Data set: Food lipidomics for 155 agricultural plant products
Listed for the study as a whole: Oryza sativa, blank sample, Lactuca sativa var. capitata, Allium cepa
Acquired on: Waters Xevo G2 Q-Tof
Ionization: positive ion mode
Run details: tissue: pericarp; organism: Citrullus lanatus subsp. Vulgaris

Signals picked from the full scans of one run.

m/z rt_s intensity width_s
275.205 72 3.6e2 2
301.215 72 3.3e2 4
207.155 72 4.3e2 2
215.017 72 3.6e2 2
293.212 72 3.7e2 2
169.134 73 5.8e2 4
316.317 73 5.5e2 2
149.926 73 5.8e2 3
221.114 73 3.9e2 3
144.983 73 6.5e2 1
293.208 73 4.0e2 3
277.216 74 1.0e3 6
183.146 74 6.5e2 2
457.320 74 4.3e2 1
441.321 74 4.1e2 1
220.113 75 1.2e3 3
190.960 75 8.7e2 9
316.323 76 4.7e2 2
200.201 76 3.2e2 1
149.928 76 7.3e2 2
155.976 76 4.6e2 4
159.117 76 4.0e2 3
171.143 76 7.5e2 2
293.212 76 5.4e2 3
267.176 76 5.1e2 3
391.281 76 3.9e2 5
169.136 77 4.9e2 3
206.097 78 9.5e2 6
206.085 79 4.5e2 6
223.101 79 4.1e2 4
251.128 80 9.7e2 6
182.986 80 7.3e2 7
190.957 80 6.7e2 4
128.106 80 3.6e2 8
171.100 80 3.2e2 5
301.139 81 6.4e2 6
170.124 81 4.4e2 4
281.165 81 1.4e3 5
316.281 81 3.5e2 6
155.973 82 6.3e2 2
227.203 83 4.2e2 9
128.110 83 3.1e2 3
147.932 83 1.1e3 12
188.958 83 7.4e2 5
171.149 84 1.0e3 14
365.274 84 4.0e2 2
149.932 84 8.8e2 6
144.982 84 6.6e2 4
465.198 84 1.4e3 4
466.194 84 3.2e2 3
190.960 85 8.0e2 9
301.213 85 3.2e2 3
170.125 85 6.0e2 2
518.325 85 5.2e2 7
247.227 85 3.9e2 2
169.135 86 5.2e2 2
169.130 86 5.7e2 4
161.080 87 3.8e2 2
457.321 87 3.4e2 1
171.135 87 3.5e2 2
213.189 87 3.3e2 4
170.129 87 8.0e2 5
113.074 88 3.4e2 2
197.002 88 5.5e2 9
301.215 88 4.7e2 2
147.937 88 4.1e2 3
423.309 88 3.4e2 2
279.241 89 4.9e2 2
279.154 89 4.4e2 1
335.251 89 3.4e2 2
383.272 90 3.6e2 4
213.185 90 3.4e2 4
215.026 90 3.3e2 2
190.957 90 9.8e2 5
277.218 90 7.0e2 1
295.229 90 5.6e2 3
319.291 90 4.6e2 1
169.125 90 3.7e2 2
349.275 91 3.4e2 2
255.219 91 4.3e2 2
277.214 91 9.1e2 2
423.311 91 4.9e2 2
207.156 91 3.8e2 2
261.223 91 3.7e2 2
321.242 91 5.3e2 2
227.200 91 4.4e2 5
279.235 92 6.9e2 3
279.162 92 4.4e2 1
149.932 92 9.7e2 13
279.231 92 9.7e2 3
170.134 92 8.0e2 2
197.000 92 5.1e2 5
213.183 92 3.2e2 4
199.166 92 7.2e2 3
353.267 92 4.9e2 4
277.217 93 8.7e2 2
171.146 93 7.0e2 2
409.274 93 5.4e2 2
207.158 93 3.6e2 2
155.111 93 3.4e2 2
144.984 93 4.6e2 3
634.448 93 3.5e2 2
367.284 93 9.5e2 4
197.005 93 4.5e2 2
349.276 94 6.6e2 5
169.129 94 4.9e2 2
170.152 94 3.2e2 2
251.185 94 3.4e2 3
241.219 94 6.3e2 1
190.962 95 7.5e2 4
199.174 95 8.7e2 2
155.973 95 3.5e2 2
169.138 95 4.7e2 3
277.221 95 3.7e2 2
171.150 96 9.8e2 4
147.934 97 9.3e2 4
190.958 97 9.4e2 2
188.954 97 7.4e2 4
207.160 97 3.5e2 4
169.121 97 3.3e2 2
147.927 98 1.0e3 1
330.336 99 1.4e3 4
391.275 99 4.7e2 1
310.243 99 3.2e2 3
197.002 99 5.0e2 3
190.958 99 8.8e2 2
169.133 99 5.7e2 7
182.988 99 4.0e2 4
190.952 101 6.1e2 2
213.189 101 3.4e2 2
182.981 101 3.9e2 1
171.147 102 1.1e3 5
782.448 102 3.4e2 5
458.313 102 8.2e2 1
195.135 102 3.5e2 2
169.133 102 6.0e2 2
342.300 103 9.6e2 5
738.429 103 5.1e2 2
128.109 103 5.1e2 7
149.025 103 4.4e2 3
520.338 103 9.8e2 4
227.197 104 4.5e2 5
279.164 104 4.0e2 2
188.959 104 1.2e3 6
305.191 104 4.3e2 2
301.220 104 3.6e2 3
460.372 104 6.3e2 2
182.986 104 4.2e2 2
423.270 104 3.4e2 3
326.377 105 9.5e2 2
171.152 105 7.1e2 2
618.430 105 4.0e2 2
694.394 105 7.7e2 2
169.129 105 3.8e2 2
149.024 106 4.2e2 2
213.186 106 3.5e2 2
196.997 106 3.2e2 2
251.186 106 4.0e2 4
556.433 106 5.0e2 1
349.274 106 4.2e2 2
170.129 107 8.2e2 21
383.266 107 7.3e2 3
650.377 107 6.2e2 4
167.106 107 3.2e2 5
147.932 108 9.8e2 6
199.169 108 8.3e2 4
197.004 108 5.1e2 5
129.103 108 3.5e2 5
213.182 108 3.7e2 4
128.104 108 4.9e2 2
175.128 108 4.3e2 2
129.110 108 4.1e2 2
144.978 108 3.6e2 1
190.958 109 9.0e2 5
391.281 109 3.3e2 2
169.125 109 3.1e2 5
274.159 109 8.3e2 3
301.216 109 3.8e2 4
518.337 109 1.2e3 5
606.349 109 1.1e3 3
608.356 109 5.7e2 2
128.109 109 3.3e2 2
182.986 110 3.2e2 3
574.351 110 6.5e2 4
563.325 110 4.7e2 2
207.157 110 4.6e2 3
601.422 110 3.5e2 3
533.354 111 5.5e2 5
547.336 111 4.9e2 3
546.376 111 1.1e3 3
468.398 112 3.4e2 3
195.136 113 3.5e2 3
672.422 113 3.5e2 2
227.199 113 3.8e2 10
128.106 113 3.8e2 3
740.454 113 5.5e2 3
147.932 114 9.1e2 7
424.361 114 5.3e2 3
391.287 114 4.1e2 2
171.150 114 1.0e3 9
518.301 114 5.6e2 4
149.932 114 9.6e2 9
170.132 114 7.0e2 3
363.309 114 4.8e2 1
255.229 114 4.2e2 4
615.409 114 4.2e2 2
169.131 115 9.1e2 3
234.055 115 3.9e2 4
149.025 115 4.2e2 7
153.136 115 4.0e2 1
363.315 116 6.1e2 2
169.135 116 4.9e2 3
335.250 116 3.8e2 1
207.156 116 3.6e2 2
213.186 116 7.7e2 2
618.427 116 4.4e2 2
281.247 117 4.3e2 3
454.290 117 7.8e2 3
301.218 117 4.4e2 4
188.959 117 1.2e3 8
459.143 117 5.6e2 3
335.260 118 7.4e2 2
197.002 118 5.8e2 4
522.358 118 4.3e2 4
297.206 118 3.5e2 2
183.144 118 3.2e2 6
350.275 118 1.2e3 2
319.281 118 5.4e2 2
170.131 118 8.7e2 9
604.430 118 5.2e2 6
283.264 118 3.9e2 4
241.221 118 3.7e2 6
255.232 118 3.5e2 2
604.439 119 4.0e2 6
207.163 119 3.3e2 9
171.150 119 8.8e2 7
461.171 119 5.2e2 3
605.459 119 4.8e2 3
412.330 119 4.2e2 5
289.273 119 4.1e2 4
344.326 119 3.2e2 2
359.279 119 5.5e2 5
602.429 119 3.8e2 10
740.443 119 3.2e2 4
461.161 120 5.6e2 5
394.281 120 5.1e2 5
459.159 120 4.9e2 5
207.149 120 3.4e2 2
384.310 121 1.3e3 4
391.224 121 1.2e3 3
275.257 121 6.2e2 5
163.151 122 3.7e2 5
139.112 122 3.6e2 5
227.202 122 3.5e2 6
522.367 123 3.4e2 5
155.976 123 3.3e2 3
149.024 123 7.1e2 6
384.316 124 4.4e2 2
398.318 124 4.1e2 5
113.071 124 4.9e2 2
255.234 124 4.7e2 4
195.177 124 3.7e2 2
151.124 125 3.6e2 1
618.426 125 8.5e2 3
128.112 125 3.5e2 2
197.002 126 3.3e2 5
674.439 126 4.8e2 6
128.108 126 4.7e2 4
171.143 126 6.9e2 2
261.219 126 5.3e2 2
188.959 127 9.1e2 8
286.227 127 6.5e2 4
798.491 127 4.7e2 5
336.321 127 9.3e2 2
147.930 127 6.2e2 2
255.237 127 4.0e2 3
300.288 127 3.4e2 2
812.501 127 6.0e2 3
149.025 127 5.5e2 6
255.230 127 4.3e2 4
351.250 128 4.1e2 3
155.113 128 3.3e2 3
700.460 128 6.1e2 8
329.272 129 5.1e2 5
312.363 130 8.5e2 5
184.075 130 7.6e2 5
391.285 130 4.4e2 3
184.068 131 9.7e2 6
624.436 131 8.9e2 4
352.324 131 8.2e2 6
618.421 131 5.2e2 6
567.300 131 5.2e2 3
589.357 131 5.1e2 5
353.327 131 3.6e2 5
588.363 132 1.2e3 5
352.319 132 1.0e3 5
512.334 132 1.0e3 5
704.485 135 9.4e2 4
170.130 135 7.9e2 18
171.149 135 9.3e2 6
128.109 135 5.6e2 7
299.254 135 3.1e2 5
182.988 136 4.0e2 3
463.181 136 3.5e2 6
600.418 137 4.7e2 6
282.282 137 4.7e2 5
281.250 137 4.5e2 7
414.357 137 3.6e2 4
393.236 137 9.2e2 6
169.133 137 8.2e2 6
650.435 137 5.4e2 6
332.280 139 5.7e2 4
814.537 139 4.6e2 6
374.362 140 1.1e3 2
386.322 140 4.9e2 5
300.290 141 4.8e2 3
726.487 141 7.4e2 4
594.269 141 4.3e2 2
702.453 141 3.4e2 3
726.472 141 8.4e2 3
731.429 141 6.9e2 2
391.282 141 4.4e2 5
650.427 142 7.2e2 2
800.499 142 5.5e2 3
772.484 142 3.6e2 2
151.124 142 3.8e2 4
138.077 142 3.6e2 2
1162.994 142 4.9e2 3
1164.343 142 4.6e2 3
300.294 143 6.9e2 2
185.116 143 6.0e2 2
199.170 143 4.8e2 8
183.148 143 3.5e2 4
1164.015 143 7.9e2 2
618.419 143 7.8e2 1
155.107 143 4.3e2 5
720.478 143 3.3e2 5
702.470 143 1.4e3 4
755.456 143 5.4e2 2
256.261 143 1.3e3 2
619.432 143 4.1e2 3
601.946 143 3.8e2 2
743.440 144 3.6e2 3
738.475 144 5.4e2 2
197.001 144 4.5e2 2
167.106 144 3.2e2 1
149.934 144 1.0e3 12
296.260 144 8.2e2 2
463.374 144 3.5e2 2
149.929 144 8.4e2 3
296.257 144 6.9e2 3
301.219 144 5.4e2 2
660.426 144 4.7e2 3
300.286 144 3.7e2 2
721.448 144 3.6e2 3
333.151 145 6.5e2 2
660.403 145 3.3e2 5
726.456 145 3.2e2 3
524.368 145 1.2e3 4
568.385 145 8.2e2 3
618.417 145 5.3e2 2
391.289 145 4.1e2 3
609.393 145 3.4e2 2
188.960 145 1.1e3 3
743.427 145 5.0e2 2
429.373 145 4.0e2 1
579.421 145 4.0e2 3
207.157 145 4.0e2 2
800.495 145 3.8e2 2
190.959 145 9.5e2 9
557.905 145 4.4e2 2
171.151 146 1.0e3 5
827.498 146 6.7e2 1
271.276 146 5.5e2 6
681.501 146 5.0e2 2
128.110 146 5.0e2 3
599.399 146 4.2e2 4
392.204 146 3.9e2 2
535.403 147 6.0e2 2
199.172 147 5.8e2 6
513.384 148 6.8e2 3
213.144 148 3.6e2 6
349.281 148 3.2e2 5
170.130 150 1.2e3 2
638.437 150 1.2e3 4
491.373 150 9.5e2 4
696.482 150 1.3e3 5
348.313 150 1.2e3 4
282.278 150 1.0e3 5
199.179 150 6.4e2 4
279.162 150 3.9e2 3
269.250 150 3.6e2 7
349.271 151 1.0e3 4
171.147 151 8.8e2 5
604.444 152 4.3e2 5
147.932 152 3.8e2 3
128.111 152 3.3e2 7
748.495 152 3.2e2 4
1157.671 153 8.7e2 3
169.128 153 5.9e2 6
